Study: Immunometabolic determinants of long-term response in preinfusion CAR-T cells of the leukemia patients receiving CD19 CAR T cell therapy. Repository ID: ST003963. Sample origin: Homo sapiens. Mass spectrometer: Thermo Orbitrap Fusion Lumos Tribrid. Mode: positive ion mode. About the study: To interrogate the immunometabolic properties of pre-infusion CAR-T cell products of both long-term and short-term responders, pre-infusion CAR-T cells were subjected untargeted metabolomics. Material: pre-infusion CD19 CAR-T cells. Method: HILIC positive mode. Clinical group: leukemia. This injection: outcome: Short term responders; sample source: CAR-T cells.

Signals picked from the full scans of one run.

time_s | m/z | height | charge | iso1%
521 | 181.0285 | 5.4e5 | - | -
521 | 162.0760 | 5.2e5 | - | -
521 | 186.9933 | 2.1e5 | - | -
521 | 137.0587 | 1.4e5 | - | -
521 | 393.1092 | 1.4e5 | - | -
521 | 390.9890 | 1.1e5 | - | -
521 | 218.1135 | 3.5e5 | - | -
521 | 274.9904 | 3.3e5 | - | -
521 | 338.1824 | 1.4e5 | - | -
521 | 599.0260 | 1.2e5 | - | -
522 | 140.0018 | 7.4e5 | 1 | 4
522 | 126.1365 | 5.5e5 | - | -
522 | 175.0714 | 4.0e5 | - | -
522 | 200.0231 | 1.6e5 | - | -
522 | 381.1004 | 1.2e5 | - | -
522 | 251.0697 | 4.3e5 | - | -
522 | 236.9983 | 3.2e5 | - | -
522 | 242.1865 | 1.9e5 | - | -
523 | 170.0923 | 1.4e5 | - | -
523 | 274.1874 | 3.7e5 | - | -
523 | 131.0529 | 3.0e5 | - | -
523 | 673.0900 | 1.1e5 | - | -
523 | 289.9807 | 1.1e5 | - | -
523 | 695.0715 | 1.1e5 | - | -
523 | 472.0960 | 9.7e4 | - | -
524 | 393.0183 | 9.7e5 | 1 | 10
524 | 159.0277 | 5.4e5 | - | -
524 | 203.1502 | 4.9e5 | - | -
524 | 192.0244 | 3.2e5 | - | -
524 | 270.0598 | 2.7e5 | - | -
524 | 268.1404 | 2.7e5 | - | -
524 | 158.0125 | 2.5e5 | - | -
524 | 719.0822 | 2.2e5 | - | -
524 | 512.9770 | 1.9e5 | - | -
524 | 247.1289 | 1.5e5 | - | -
524 | 351.2058 | 1.2e5 | - | -
524 | 193.0820 | 1.2e5 | - | -
524 | 227.0339 | 1.1e5 | - | -
524 | 182.0785 | 1.1e5 | - | -
524 | 311.9833 | 1.0e5 | - | -
524 | 124.0523 | 5.7e5 | - | -
524 | 490.9950 | 5.3e5 | - | -
524 | 496.1072 | 4.7e5 | 1 | 16
524 | 697.1006 | 3.3e5 | - | -
524 | 131.0338 | 1.6e5 | - | -
524 | 149.0575 | 1.6e5 | - | -
524 | 85.0284 | 1.3e5 | - | -
524 | 233.0670 | 1.2e5 | - | -
524 | 387.0103 | 1.1e5 | - | -
525 | 330.0731 | 6.1e5 | 1 | 13
525 | 262.9069 | 4.4e5 | - | -
525 | 248.0779 | 2.5e5 | - | -
525 | 346.9097 | 1.3e5 | - | -
525 | 352.0549 | 1.1e5 | - | -
526 | 531.0342 | 2.9e5 | 1 | 21
526 | 380.8580 | 2.3e5 | - | -
526 | 553.0160 | 2.2e5 | - | -
526 | 586.9635 | 1.0e5 | - | -
527 | 130.1591 | 9.1e5 | - | -
527 | 188.1758 | 6.9e5 | 1 | 11
527 | 170.0423 | 1.9e5 | - | -
527 | 563.9133 | 2.8e5 | - | -
527 | 465.9367 | 1.9e5 | - | -
527 | 428.0173 | 1.5e5 | - | -
527 | 330.0406 | 1.2e5 | - | -
527 | 585.8956 | 1.0e5 | - | -
528 | 87.0916 | 4.8e5 | - | -
528 | 216.1455 | 1.5e5 | - | -
528 | 253.0084 | 1.4e5 | - | -
528 | 260.1969 | 9.8e4 | - | -
529 | 476.8271 | 2.2e5 | - | -
529 | 396.8609 | 2.0e5 | - | -
529 | 98.9841 | 8.1e5 | - | -
529 | 420.8974 | 6.6e5 | 1 | 13
529 | 83.0603 | 5.5e5 | - | -
529 | 87.0917 | 4.7e5 | - | -
529 | 358.8761 | 4.3e5 | - | -
529 | 522.8454 | 3.3e5 | - | -
529 | 97.0760 | 3.2e5 | - | -
529 | 433.8870 | 2.7e5 | - | -
529 | 556.7932 | 2.3e5 | - | -
529 | 196.9611 | 2.2e5 | - | -
529 | 598.8404 | 2.2e5 | 1 | 19
529 | 654.7700 | 2.2e5 | - | -
529 | 302.0638 | 1.8e5 | - | -
529 | 353.9207 | 1.7e5 | - | -
529 | 514.8372 | 1.2e5 | - | -
530 | 364.9673 | 4.9e5 | 1 | 15
530 | 518.8740 | 3.9e5 | - | -
530 | 460.8244 | 3.1e5 | - | -
530 | 578.7752 | 2.1e5 | - | -
530 | 462.9443 | 1.7e5 | - | -
530 | 786.1633 | 1.5e5 | 1 | 44
530 | 414.8844 | 1.3e5 | - | -
530 | 498.8092 | 1.1e5 | - | -
530 | 120.9661 | 1.1e5 | - | -
530 | 636.7596 | 1.1e5 | - | -
530 | 540.8334 | 1.0e5 | - | -
530 | 284.0530 | 1.6e5 | - | -
532 | 448.8346 | 1.1e5 | - | -
532 | 240.9251 | 1.1e5 | - | -
533 | 386.9493 | 2.6e5 | - | -
533 | 602.8773 | 1.1e5 | - | -
533 | 540.8562 | 1.1e5 | - | -
533 | 382.9779 | 1.0e5 | - | -
533 | 96.0443 | 3.6e5 | - | -
533 | 129.1022 | 3.5e5 | - | -
533 | 188.1395 | 3.4e5 | - | -
533 | 442.8793 | 2.9e5 | - | -
533 | 340.9310 | 2.7e5 | - | -
533 | 332.8850 | 2.2e5 | - | -
533 | 391.8843 | 1.3e5 | - | -
533 | 222.9799 | 1.2e5 | - | -
534 | 404.9600 | 1.2e5 | - | -
534 | 324.0462 | 1.0e5 | - | -
534 | 143.1179 | 2.2e5 | - | -
535 | 430.8619 | 3.7e5 | - | -
535 | 422.9051 | 1.6e5 | - | -
535 | 204.0866 | 1.4e5 | - | -
535 | 346.9100 | 1.0e5 | - | -
535 | 324.9283 | 5.0e5 | - | -
535 | 219.0976 | 2.1e5 | - | -
535 | 245.1133 | 1.6e5 | - | -
536 | 275.9346 | 2.0e5 | - | -
536 | 350.8577 | 1.7e5 | - | -
536 | 357.2497 | 1.1e5 | - | -
536 | 246.1086 | 1.1e5 | - | -
536 | 380.8580 | 2.8e5 | - | -
536 | 227.1141 | 1.6e5 | - | -
536 | 295.9030 | 1.0e5 | - | -
537 | 124.0523 | 6.4e5 | - | -
537 | 262.9070 | 2.5e5 | - | -
537 | 368.0230 | 2.0e5 | - | -
537 | 506.0390 | 2.0e5 | - | -
537 | 369.2497 | 2.0e5 | 1 | 22
537 | 528.0210 | 1.4e5 | - | -
537 | 246.1813 | 1.3e5 | - | -
537 | 293.0981 | 9.9e5 | 1 | 13
537 | 111.0552 | 2.6e5 | - | -
537 | 249.1083 | 1.5e5 | - | -
538 | 134.0447 | 1.0e6 | 1 | 5
538 | 174.1237 | 2.7e5 | - | -
538 | 180.0881 | 1.0e6 | 1 | 8
538 | 223.0827 | 2.6e5 | - | -
538 | 88.0393 | 1.0e5 | - | -
539 | 231.0977 | 2.5e5 | - | -
539 | 687.1165 | 1.3e5 | - | -
539 | 546.0453 | 2.7e5 | - | -
539 | 568.0271 | 2.4e5 | - | -
539 | 506.0059 | 1.9e5 | - | -
539 | 202.0007 | 1.0e5 | - | -
540 | 124.0523 | 6.7e5 | - | -
540 | 83.0603 | 5.0e5 | - | -
540 | 727.1224 | 2.5e5 | 1 | 26
540 | 408.0293 | 1.8e5 | - | -
540 | 153.0408 | 1.1e5 | - | -
540 | 522.0089 | 9.9e4 | - | -
541 | 96.0443 | 4.2e5 | - | -
541 | 188.0918 | 3.9e5 | - | -
541 | 293.9075 | 2.4e5 | - | -
541 | 236.9571 | 1.8e5 | - | -
541 | 305.0009 | 1.4e5 | - | -
541 | 113.0457 | 1.4e5 | - | -
541 | 104.9923 | 1.2e5 | - | -
541 | 283.0190 | 5.8e5 | - | -
541 | 145.0496 | 1.7e5 | - | -
541 | 261.0303 | 1.5e5 | - | -
541 | 431.0727 | 1.2e5 | - | -
542 | 243.0266 | 6.0e5 | - | -
542 | 501.0594 | 2.9e5 | - | -
542 | 344.1188 | 2.6e5 | - | -
542 | 336.1404 | 1.4e5 | - | -
542 | 274.0922 | 1.4e5 | - | -
542 | 403.0823 | 4.1e5 | 1 | 18
542 | 87.0440 | 2.4e5 | - | -
542 | 744.1574 | 1.5e5 | - | -
542 | 345.1057 | 1.4e5 | - | -
542 | 205.0819 | 1.1e5 | - | -
542 | 292.1031 | 1.0e5 | - | -
543 | 722.1760 | 2.9e5 | 1 | 21
543 | 761.1924 | 1.7e5 | - | -
543 | 484.2476 | 1.2e5 | - | -
543 | 131.1178 | 1.2e6 | - | -
543 | 492.1559 | 4.7e5 | 1 | 24
543 | 263.0888 | 2.3e5 | - | -
543 | 333.0794 | 2.3e5 | - | -
543 | 310.1144 | 1.7e5 | - | -
543 | 365.1266 | 1.6e5 | - | -
543 | 619.1483 | 1.2e5 | - | -
543 | 95.2761 | 1.0e5 | - | -
544 | 174.0761 | 8.2e5 | - | -
544 | 123.0553 | 5.8e5 | - | -
544 | 328.1240 | 5.1e5 | - | -
544 | 103.0389 | 4.9e5 | - | -
544 | 417.1718 | 2.4e5 | - | -
544 | 200.0683 | 2.2e5 | - | -
544 | 99.0440 | 2.1e5 | - | -
544 | 506.1715 | 1.7e5 | - | -
544 | 219.0975 | 1.5e5 | - | -
544 | 247.0815 | 1.4e5 | - | -
